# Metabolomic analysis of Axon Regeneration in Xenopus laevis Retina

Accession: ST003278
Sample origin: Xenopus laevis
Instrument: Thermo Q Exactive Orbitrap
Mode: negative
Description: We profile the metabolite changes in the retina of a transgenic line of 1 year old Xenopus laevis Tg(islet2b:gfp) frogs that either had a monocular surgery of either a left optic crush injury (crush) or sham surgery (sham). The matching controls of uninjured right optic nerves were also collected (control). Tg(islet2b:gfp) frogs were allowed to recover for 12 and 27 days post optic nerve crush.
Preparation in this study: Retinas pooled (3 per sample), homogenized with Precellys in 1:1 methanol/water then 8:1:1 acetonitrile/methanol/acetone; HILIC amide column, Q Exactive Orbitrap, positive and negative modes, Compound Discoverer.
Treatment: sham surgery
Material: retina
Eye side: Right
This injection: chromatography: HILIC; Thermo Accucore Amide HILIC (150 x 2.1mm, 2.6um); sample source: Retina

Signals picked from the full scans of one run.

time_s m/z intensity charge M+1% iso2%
641 256.9594 1.0e4 - - -
641 158.9778 9.9e3 - - -
641 258.9161 9.1e3 - - -
641 189.9311 8.9e3 - - -
641 248.9605 8.3e3 - - -
641 194.9149 7.8e3 - - -
641 136.8621 7.4e3 - - -
641 218.0933 7.4e3 - - -
641 166.8325 7.0e3 - - -
641 197.8075 6.9e3 - - -
641 202.9870 6.8e3 - - -
641 272.9319 6.7e3 - - -
641 195.8104 6.4e3 - - -
641 186.8831 6.2e3 - - -
641 218.9595 5.8e3 - - -
643 174.9555 7.5e4 1 4 -
643 134.8638 9.6e3 - - -
646 164.8353 5.6e4 - - -
646 132.8668 2.6e4 - - -
646 184.8859 7.5e3 - - -
657 91.0024 6.4e4 - - -
660 112.9845 1.2e5 - - -
660 105.0182 8.5e4 - - -
660 80.9736 6.2e4 - - -
660 172.0873 3.4e4 - - -
660 208.0643 2.0e4 - - -
660 180.9725 1.5e4 - - -
660 127.0003 8.9e3 - - -
660 128.9585 7.7e3 - - -
660 210.0614 6.8e3 - - -
664 174.9555 5.2e4 - - -
664 172.0874 4.9e4 - - -
664 208.0644 3.4e4 - - -
664 132.8669 2.6e4 - - -
664 119.0339 2.0e4 - - -
664 127.0003 1.8e4 - - -
664 210.0614 1.1e4 - - -
664 235.0836 7.8e3 - - -
669 134.8640 1.9e4 - - -
672 172.0873 7.2e4 1 12 -
672 174.9555 6.5e4 - - -
672 105.0181 5.6e4 - - -
672 80.9736 5.5e4 - - -
672 208.0644 4.5e4 1 11 -
672 180.9725 2.5e4 - - -
672 204.9437 2.1e4 - - -
672 421.2271 1.6e4 1 24 -
672 180.8990 1.3e4 - - -
672 82.9528 8.6e3 - - -
672 218.0933 7.9e3 - - -
672 202.9870 7.8e3 - - -
672 194.9883 7.0e3 - - -
674 160.8412 6.8e4 1 10 -
674 92.0058 2.0e4 - - -
674 102.9557 1.8e4 - - -
674 94.9893 1.2e4 - - -
678 164.8354 6.0e4 - - -
678 172.0873 5.5e4 - - -
678 174.9554 4.6e4 - - -
678 132.8668 3.8e4 - - -
678 180.9724 2.7e4 - - -
678 188.9712 2.4e4 - - -
678 127.0002 1.8e4 - - -
678 119.0339 1.6e4 - - -
678 208.9342 1.1e4 - - -
678 136.8621 1.0e4 - - -
678 248.9605 1.0e4 - - -
678 235.0836 7.3e3 - - -
678 194.9882 6.7e3 - - -
679 160.8412 8.8e4 - - -
679 82.9707 2.4e4 - - -
684 164.8354 7.6e4 - - -
684 172.0873 6.8e4 1 10 -
684 132.8668 4.3e4 - - -
684 188.9712 2.5e4 - - -
684 208.9342 2.2e4 - - -
684 127.0003 1.9e4 - - -
684 105.0182 1.8e4 - - -
684 105.9593 1.5e4 - - -
684 158.8459 1.5e4 - - -
684 421.2270 9.7e3 - - -
684 218.0933 6.3e3 - - -
685 195.8104 1.2e4 - - -
688 105.0181 6.7e3 - - -
692 82.9706 6.1e3 - - -
694 82.9528 1.5e4 - - -
695 105.9592 1.4e4 - - -
696 105.0181 7.0e4 - - -
696 174.9554 4.6e4 - - -
696 208.9342 3.5e4 - - -
696 180.9724 3.0e4 - - -
696 188.9712 2.4e4 - - -
696 190.9279 2.2e4 - - -
696 102.9556 2.1e4 - - -
696 210.9313 1.5e4 - - -
696 159.8443 1.4e4 - - -
696 187.8604 1.4e4 - - -
696 170.9435 1.2e4 - - -
696 180.8990 1.1e4 - - -
696 242.9435 1.0e4 - - -
